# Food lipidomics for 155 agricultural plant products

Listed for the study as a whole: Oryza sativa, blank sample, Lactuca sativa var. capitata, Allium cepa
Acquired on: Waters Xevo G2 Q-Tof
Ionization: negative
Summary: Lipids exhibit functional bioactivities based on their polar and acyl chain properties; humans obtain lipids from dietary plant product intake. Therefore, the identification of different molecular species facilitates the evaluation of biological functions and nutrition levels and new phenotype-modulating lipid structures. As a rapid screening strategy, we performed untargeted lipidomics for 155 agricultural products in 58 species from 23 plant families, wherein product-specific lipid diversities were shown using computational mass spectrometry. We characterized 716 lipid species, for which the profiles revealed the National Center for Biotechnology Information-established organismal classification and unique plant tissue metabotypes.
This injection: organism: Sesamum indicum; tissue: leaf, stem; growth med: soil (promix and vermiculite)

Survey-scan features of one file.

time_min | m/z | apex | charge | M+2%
0.06 | 144.879 | 1.8e2 | - | -
0.06 | 123.056 | 1.3e2 | - | -
0.06 | 220.846 | 1.5e2 | - | -
0.07 | 134.034 | 1.4e2 | - | -
0.07 | 259.815 | 2.2e2 | - | -
0.08 | 195.812 | 3.3e2 | - | -
0.08 | 303.940 | 2.5e2 | - | -
0.08 | 122.038 | 1.5e2 | - | -
0.09 | 255.817 | 5.0e2 | - | -
0.09 | 106.043 | 1.4e2 | - | -
0.09 | 191.018 | 4.0e2 | - | -
0.09 | 187.945 | 1.4e2 | - | -
0.10 | 142.882 | 1.8e2 | - | -
0.10 | 180.839 | 6.3e2 | - | -
0.11 | 155.949 | 1.3e2 | - | -
0.12 | 322.718 | 3.6e2 | - | -
0.12 | 125.873 | 4.6e2 | - | -
0.12 | 187.859 | 1.6e2 | - | -
0.13 | 255.824 | 2.6e2 | - | -
0.14 | 137.010 | 1.8e2 | - | -
0.14 | 111.009 | 3.7e2 | - | -
0.14 | 305.939 | 2.2e2 | - | -
0.14 | 141.870 | 1.7e2 | - | -
0.14 | 324.713 | 1.5e2 | - | -
0.14 | 107.025 | 1.4e2 | - | -
0.15 | 134.033 | 3.1e2 | - | -
0.15 | 197.812 | 3.0e2 | - | -
0.15 | 178.977 | 2.6e2 | - | -
0.15 | 134.989 | 1.8e2 | - | -
0.15 | 168.991 | 1.4e2 | - | -
0.16 | 191.017 | 5.3e2 | - | -
0.16 | 162.838 | 2.3e2 | - | -
0.16 | 297.863 | 1.2e2 | - | -
0.17 | 320.717 | 5.4e2 | - | -
0.17 | 295.050 | 3.1e2 | - | -
0.17 | 206.971 | 2.7e2 | - | -
0.17 | 178.980 | 1.8e2 | - | -
0.17 | 134.867 | 1.6e2 | - | -
0.17 | 137.034 | 1.2e2 | - | -
0.19 | 102.947 | 1.4e2 | - | -
0.19 | 136.051 | 2.5e2 | - | -
0.19 | 195.813 | 2.2e2 | - | -
0.19 | 119.028 | 1.9e2 | - | -
0.19 | 134.036 | 1.2e2 | - | -
0.20 | 132.871 | 1.9e2 | - | -
0.21 | 322.717 | 4.0e2 | - | -
0.21 | 263.891 | 3.1e2 | - | -
0.23 | 683.212 | 6.9e2 | - | -
0.23 | 783.179 | 4.1e2 | - | -
0.26 | 620.177 | 5.5e2 | - | -
0.26 | 662.157 | 4.5e2 | - | -
0.29 | 157.053 | 4.3e2 | - | -
0.29 | 447.090 | 1.9e2 | - | -
0.33 | 100.934 | 5.0e2 | - | -
0.33 | 407.168 | 3.9e2 | - | -
0.33 | 191.057 | 3.7e2 | - | -
0.33 | 460.092 | 2.7e2 | - | -
0.35 | 755.215 | 1.7e2 | - | -
0.37 | 299.055 | 6.8e2 | - | -
0.38 | 503.339 | 5.8e2 | - | -
0.38 | 729.384 | 5.1e2 | - | -
0.38 | 314.075 | 3.1e2 | - | -
0.40 | 144.883 | 2.8e2 | - | -
0.40 | 269.044 | 1.8e2 | - | -
0.41 | 299.059 | 5.9e2 | - | -
0.41 | 693.380 | 4.1e2 | - | -
0.41 | 142.882 | 3.4e2 | - | -
0.41 | 320.715 | 2.6e2 | - | -
0.41 | 136.862 | 2.4e2 | - | -
0.41 | 116.964 | 1.2e2 | - | -
0.41 | 182.918 | 5.6e2 | - | -
0.41 | 132.869 | 5.5e2 | - | -
0.41 | 336.859 | 3.4e2 | - | -
0.41 | 137.008 | 3.0e2 | - | -
0.41 | 123.901 | 1.9e2 | - | -
0.41 | 102.947 | 6.3e2 | - | -
0.42 | 206.974 | 5.7e2 | - | -
0.42 | 106.039 | 1.9e2 | - | -
0.43 | 322.711 | 2.1e2 | - | -
0.43 | 210.949 | 4.0e2 | - | -
0.43 | 501.323 | 3.7e2 | - | -
0.43 | 329.068 | 3.2e2 | - | -
0.43 | 697.405 | 3.0e2 | - | -
0.43 | 134.989 | 1.7e2 | - | -
0.44 | 178.979 | 5.4e2 | - | -
0.44 | 679.416 | 3.4e2 | - | -
0.44 | 187.862 | 1.4e2 | - | -
0.45 | 621.177 | 4.5e2 | - | -
0.45 | 526.311 | 1.9e2 | - | -
0.45 | 107.026 | 1.9e2 | - | -
0.45 | 221.838 | 1.6e2 | - | -
0.46 | 219.844 | 5.7e2 | - | -
0.46 | 168.889 | 1.6e2 | - | -
0.47 | 313.073 | 7.0e2 | - | -
0.47 | 257.821 | 2.4e2 | - | -
0.47 | 195.812 | 1.6e2 | - | -
0.47 | 162.840 | 1.6e2 | - | -
0.48 | 221.846 | 4.3e2 | - | -
0.48 | 525.313 | 4.3e2 | - | -
0.48 | 527.320 | 3.0e2 | - | -
0.48 | 501.324 | 2.6e2 | - | -
0.48 | 679.406 | 2.5e2 | - | -
0.48 | 144.881 | 1.9e2 | - | -
0.49 | 109.040 | 5.4e2 | - | -
0.49 | 696.413 | 1.9e2 | - | -
0.49 | 711.415 | 1.8e2 | - | -
0.49 | 322.717 | 4.5e2 | - | -
0.49 | 111.008 | 3.5e2 | - | -
0.49 | 191.051 | 1.4e2 | - | -
0.50 | 343.083 | 3.5e2 | - | -
0.50 | 649.408 | 1.6e2 | - | -
0.50 | 219.844 | 7.0e2 | - | -
0.50 | 197.123 | 1.4e2 | - | -
0.51 | 504.333 | 3.8e2 | - | -
0.51 | 100.935 | 3.7e2 | - | -
0.51 | 182.958 | 2.7e2 | - | -
0.51 | 257.824 | 2.4e2 | - | -
0.51 | 142.882 | 1.9e2 | - | -
0.51 | 255.821 | 2.0e2 | - | -
0.51 | 314.079 | 1.5e2 | - | -
0.51 | 121.039 | 1.9e2 | - | -
0.52 | 679.412 | 3.1e2 | - | -
0.52 | 195.811 | 1.7e2 | - | -
0.52 | 158.975 | 2.0e2 | - | -
0.52 | 527.327 | 1.6e2 | - | -
0.53 | 571.324 | 2.4e2 | - | -
0.54 | 197.810 | 3.9e2 | - | -
0.54 | 623.194 | 2.6e2 | - | -
0.54 | 621.190 | 2.8e2 | - | -
0.55 | 257.814 | 2.5e2 | - | -
0.55 | 320.715 | 3.9e2 | - | -
0.55 | 239.063 | 3.3e2 | - | -
0.55 | 313.074 | 3.2e2 | - | -
0.55 | 144.919 | 1.7e2 | - | -
0.56 | 504.347 | 4.9e2 | - | -
0.56 | 100.933 | 5.5e2 | - | -
0.56 | 134.864 | 1.4e2 | - | -
0.56 | 199.945 | 1.3e2 | - | -
0.57 | 324.716 | 3.4e2 | - | -
0.57 | 158.973 | 1.5e2 | - | -
0.57 | 478.097 | 4.4e2 | - | -
0.57 | 137.008 | 3.3e2 | - | -
0.57 | 210.948 | 2.3e2 | - | -
0.57 | 221.839 | 3.1e2 | - | -
0.57 | 111.007 | 2.4e2 | - | -
0.58 | 621.178 | 1.8e2 | - | -
0.58 | 173.010 | 1.3e2 | - | -
0.58 | 111.011 | 4.2e2 | - | -
0.58 | 257.823 | 1.9e2 | - | -
0.58 | 160.842 | 1.8e2 | - | -
0.59 | 322.706 | 2.5e2 | - | -
0.59 | 487.345 | 2.3e2 | - | -
0.59 | 195.805 | 1.8e2 | - | -
0.60 | 178.978 | 2.0e2 | - | -
0.60 | 303.942 | 1.2e2 | - | -
0.60 | 134.866 | 2.2e2 | - | -
0.61 | 478.108 | 4.5e2 | - | -
0.61 | 133.015 | 3.5e2 | - | -
0.61 | 206.972 | 1.6e2 | - | -
0.61 | 121.044 | 2.3e2 | - | -
0.62 | 119.025 | 1.2e2 | - | -
0.62 | 197.811 | 2.1e2 | - | -
0.63 | 125.875 | 1.7e2 | - | -
0.63 | 144.925 | 1.7e2 | - | -
0.64 | 257.816 | 2.2e2 | - | -
0.64 | 160.841 | 1.9e2 | - | -
0.65 | 182.838 | 2.5e2 | - | -
0.66 | 623.195 | 2.6e2 | - | -
0.66 | 178.973 | 2.9e2 | - | -
0.66 | 478.106 | 4.3e2 | - | -
0.68 | 120.057 | 1.2e2 | - | -
0.69 | 102.948 | 2.0e2 | - | -
0.69 | 133.013 | 2.0e2 | - | -
0.70 | 293.176 | 4.3e2 | - | -
0.71 | 158.976 | 2.3e2 | - | -
0.71 | 341.053 | 1.6e2 | - | -
0.71 | 136.049 | 1.2e2 | - | -
0.71 | 134.038 | 1.4e2 | - | -
0.71 | 197.807 | 3.7e2 | - | -
0.71 | 206.972 | 2.2e2 | - | -
0.71 | 141.866 | 2.2e2 | - | -
0.72 | 195.813 | 2.5e2 | - | -
0.72 | 125.877 | 1.5e2 | - | -
0.73 | 305.926 | 1.8e2 | - | -
0.74 | 255.824 | 4.2e2 | - | -
0.74 | 144.921 | 4.0e2 | - | -
0.74 | 142.880 | 2.9e2 | - | -
0.74 | 144.879 | 2.6e2 | - | -
0.74 | 177.908 | 2.0e2 | - | -
0.75 | 255.818 | 4.2e2 | - | -
0.75 | 136.053 | 1.6e2 | - | -
0.75 | 134.864 | 1.4e2 | - | -
0.75 | 155.953 | 1.4e2 | - | -
0.76 | 293.171 | 6.1e2 | - | -
0.77 | 486.337 | 1.3e2 | - | -
0.77 | 148.051 | 1.9e2 | - | -
0.78 | 293.179 | 2.4e2 | - | -
0.78 | 125.875 | 1.8e2 | - | -
0.79 | 178.980 | 1.9e2 | - | -
0.79 | 261.893 | 4.2e2 | - | -
0.79 | 478.112 | 2.9e2 | - | -
0.79 | 197.804 | 2.2e2 | - | -
0.80 | 210.950 | 4.4e2 | - | -
0.80 | 191.022 | 5.4e2 | - | -
0.80 | 178.975 | 3.7e2 | - | -
0.80 | 257.822 | 2.6e2 | - | -
0.80 | 255.819 | 2.4e2 | - | -
0.81 | 257.814 | 3.7e2 | - | -
0.81 | 197.810 | 3.7e2 | - | -
0.81 | 162.840 | 2.8e2 | - | -
0.83 | 160.844 | 1.6e2 | - | -
0.83 | 134.986 | 1.9e2 | - | -
0.84 | 123.053 | 1.6e2 | - | -
0.84 | 205.838 | 2.0e2 | - | -
0.84 | 101.935 | 1.3e2 | - | -
0.85 | 477.113 | 4.8e2 | - | -
0.86 | 197.801 | 3.3e2 | - | -
0.86 | 134.866 | 1.4e2 | - | -
0.86 | 320.717 | 6.1e2 | - | -
0.87 | 109.037 | 2.7e2 | - | -
0.87 | 533.342 | 5.7e2 | - | -
0.87 | 486.336 | 5.5e2 | - | -
0.87 | 144.880 | 2.6e2 | - | -
0.87 | 261.893 | 1.7e2 | - | -
0.87 | 160.840 | 1.5e2 | - | -
0.87 | 525.310 | 1.4e2 | - | -
0.87 | 648.188 | 5.3e2 | - | -
0.88 | 255.825 | 4.0e2 | - | -
0.88 | 195.811 | 2.3e2 | - | -
0.88 | 621.174 | 2.0e2 | - | -
0.88 | 107.022 | 1.4e2 | - | -
0.89 | 197.808 | 2.6e2 | - | -
0.89 | 257.820 | 1.8e2 | - | -
0.89 | 477.100 | 4.5e2 | - | -
0.89 | 322.722 | 1.6e2 | - | -
0.91 | 313.051 | 1.5e2 | - | -
0.92 | 534.354 | 2.9e2 | - | -
0.97 | 257.815 | 1.9e2 | - | -
0.99 | 219.843 | 5.2e2 | - | -
0.99 | 975.686 | 2.8e2 | - | -
0.99 | 555.328 | 1.2e2 | - | -
0.99 | 142.880 | 1.6e2 | - | -
1.00 | 134.032 | 3.5e2 | - | -
1.00 | 158.975 | 3.2e2 | - | -
1.01 | 523.325 | 4.4e2 | - | -
1.01 | 206.969 | 3.1e2 | - | -
1.01 | 633.270 | 2.2e2 | - | -
1.01 | 252.994 | 1.5e2 | - | -
1.02 | 533.346 | 6.7e2 | - | -
1.02 | 652.172 | 2.5e2 | - | -
1.02 | 191.055 | 1.5e2 | - | -
1.03 | 648.183 | 4.2e2 | - | -
1.03 | 614.216 | 3.1e2 | - | -
1.03 | 733.286 | 2.9e2 | - | -
1.03 | 145.051 | 1.5e2 | - | -
1.03 | 708.183 | 1.4e2 | - | -
1.05 | 975.674 | 2.6e2 | - | -
1.06 | 297.151 | 4.7e2 | - | -
1.07 | 221.842 | 6.5e2 | - | -
1.07 | 477.106 | 3.6e2 | - | -
1.07 | 130.043 | 2.3e2 | - | -
1.07 | 648.196 | 2.3e2 | - | -
1.08 | 322.717 | 3.1e2 | - | -
1.08 | 133.014 | 1.8e2 | - | -
1.09 | 182.836 | 5.0e2 | - | -
1.09 | 197.810 | 3.6e2 | - | -
1.09 | 534.350 | 2.5e2 | - | -
1.09 | 123.056 | 2.0e2 | - | -
1.10 | 109.040 | 4.4e2 | - | -
1.10 | 324.712 | 3.2e2 | - | -
1.10 | 106.044 | 1.5e2 | - | -
1.11 | 111.008 | 1.9e2 | - | -
1.11 | 111.013 | 1.8e2 | - | -
1.11 | 158.973 | 2.9e2 | - | -
1.11 | 261.893 | 2.3e2 | - | -
1.11 | 134.036 | 1.4e2 | - | -
1.12 | 320.713 | 3.0e2 | - | -
1.13 | 199.806 | 3.5e2 | - | -
1.13 | 255.822 | 3.1e2 | - | -
1.13 | 210.948 | 3.5e2 | - | -
1.13 | 121.045 | 1.4e2 | - | -
1.13 | 119.025 | 1.3e2 | - | -
1.14 | 257.823 | 2.5e2 | - | -
1.14 | 235.925 | 2.0e2 | - | -
1.14 | 100.934 | 6.7e2 | - | -
1.14 | 133.011 | 2.0e2 | - | -
1.15 | 195.809 | 3.1e2 | - | -
1.15 | 142.885 | 2.9e2 | - | -
1.16 | 255.827 | 4.8e2 | - | -
1.16 | 324.708 | 2.1e2 | - | -
1.16 | 144.880 | 1.6e2 | - | -
1.17 | 144.924 | 2.6e2 | - | -
1.18 | 221.840 | 6.5e2 | - | -
1.18 | 111.013 | 2.4e2 | - | -
1.18 | 485.328 | 2.2e2 | - | -
1.19 | 261.887 | 2.7e2 | - | -
1.19 | 477.103 | 2.6e2 | - | -
1.20 | 109.040 | 4.5e2 | - | -
1.20 | 191.022 | 7.0e2 | - | -
1.20 | 293.214 | 1.7e2 | - | -
1.21 | 158.976 | 3.8e2 | - | -
1.21 | 142.884 | 1.5e2 | - | -
1.21 | 121.042 | 2.1e2 | - | -
1.21 | 162.839 | 1.7e2 | - | -
1.21 | 168.991 | 1.7e2 | - | -
1.21 | 137.009 | 1.4e2 | - | -
1.22 | 477.094 | 2.9e2 | - | -
1.22 | 223.839 | 1.3e2 | - | -
1.23 | 311.166 | 7.1e2 | - | -
1.23 | 106.043 | 1.8e2 | - | -
1.23 | 192.018 | 1.4e2 | - | -
1.23 | 324.716 | 2.2e2 | - | -
1.24 | 180.840 | 7.1e2 | - | -
1.24 | 195.814 | 3.3e2 | - | -
1.24 | 144.882 | 2.3e2 | - | -
1.24 | 160.841 | 2.0e2 | - | -
1.24 | 263.890 | 2.0e2 | - | -
1.25 | 257.822 | 3.2e2 | - | -
1.25 | 133.016 | 2.7e2 | - | -
1.25 | 341.902 | 1.3e2 | - | -
1.27 | 100.934 | 6.6e2 | - | -
1.28 | 111.008 | 4.0e2 | - | -
1.28 | 255.821 | 3.7e2 | - | -
1.28 | 210.948 | 1.8e2 | - | -
1.28 | 341.046 | 1.2e2 | - | -
1.28 | 144.927 | 1.8e2 | - | -
1.28 | 130.041 | 1.2e2 | - | -
1.29 | 279.912 | 5.7e2 | - | -
1.29 | 158.976 | 4.1e2 | - | -
1.29 | 119.028 | 1.5e2 | - | -
1.29 | 676.362 | 1.5e2 | - | -
1.29 | 732.275 | 3.0e2 | - | -
1.29 | 107.023 | 2.4e2 | - | -
1.29 | 722.390 | 2.1e2 | - | -
1.29 | 345.250 | 1.7e2 | - | -
1.29 | 160.848 | 1.5e2 | - | -
1.31 | 195.809 | 3.1e2 | - | -
1.31 | 206.975 | 2.3e2 | - | -
1.32 | 160.839 | 2.5e2 | - | -
1.32 | 320.712 | 3.4e2 | - | -
1.33 | 312.167 | 2.1e2 | - | -
1.33 | 324.710 | 1.6e2 | - | -
1.33 | 199.811 | 1.5e2 | - | -
1.34 | 255.825 | 2.2e2 | - | -
1.34 | 134.033 | 1.3e2 | - | -
1.35 | 210.950 | 2.9e2 | - | -
1.35 | 197.804 | 4.8e2 | - | -
1.35 | 121.038 | 4.3e2 | - | -
1.36 | 144.880 | 5.5e2 | - | -
1.36 | 133.016 | 2.0e2 | - | -
1.36 | 225.797 | 2.0e2 | - | -
1.36 | 162.839 | 1.7e2 | - | -
1.36 | 257.815 | 6.4e2 | - | -
1.36 | 664.321 | 5.8e2 | - | -
1.36 | 111.008 | 2.6e2 | - | -
1.37 | 322.715 | 3.4e2 | - | -
1.37 | 261.892 | 2.6e2 | - | -
1.37 | 665.815 | 2.1e2 | - | -
1.37 | 263.896 | 1.7e2 | - | -
1.37 | 297.869 | 2.6e2 | - | -
1.38 | 664.310 | 4.5e2 | - | -
1.38 | 721.371 | 2.0e2 | - | -
1.38 | 119.024 | 2.0e2 | - | -
1.38 | 199.943 | 1.3e2 | - | -
1.38 | 210.946 | 1.3e2 | - | -
1.38 | 158.974 | 5.7e2 | - | -
1.38 | 195.812 | 5.3e2 | - | -
1.38 | 144.920 | 2.7e2 | - | -
1.38 | 101.936 | 1.5e2 | - | -
1.38 | 182.838 | 1.2e2 | - | -
1.39 | 221.843 | 4.9e2 | - | -
1.39 | 259.817 | 1.4e2 | - | -
1.39 | 144.884 | 3.2e2 | - | -
1.39 | 169.874 | 1.6e2 | - | -
1.40 | 107.023 | 2.8e2 | - | -
1.40 | 134.895 | 1.8e2 | - | -
1.40 | 199.806 | 1.2e2 | - | -
1.41 | 109.040 | 5.0e2 | - | -
1.41 | 160.842 | 2.3e2 | - | -
1.41 | 172.050 | 1.3e2 | - | -
1.42 | 111.010 | 4.7e2 | - | -
1.42 | 137.013 | 3.7e2 | - | -
1.42 | 191.023 | 7.1e2 | - | -
1.42 | 220.844 | 1.2e2 | - | -
1.43 | 158.979 | 2.5e2 | - | -
1.43 | 263.883 | 1.4e2 | - | -
1.44 | 322.717 | 3.2e2 | - | -
1.44 | 255.822 | 4.1e2 | - | -
1.44 | 199.799 | 2.3e2 | - | -
1.45 | 634.377 | 3.4e2 | - | -
1.45 | 261.889 | 2.3e2 | - | -
1.45 | 471.351 | 3.8e2 | - | -
1.45 | 210.950 | 1.9e2 | - | -
1.46 | 221.840 | 5.3e2 | - | -
1.46 | 474.262 | 1.9e2 | - | -
1.46 | 144.881 | 2.0e2 | - | -
1.46 | 142.884 | 1.8e2 | - | -
1.47 | 158.974 | 3.7e2 | - | -
1.47 | 160.844 | 4.2e2 | - | -
1.47 | 107.022 | 1.3e2 | - | -
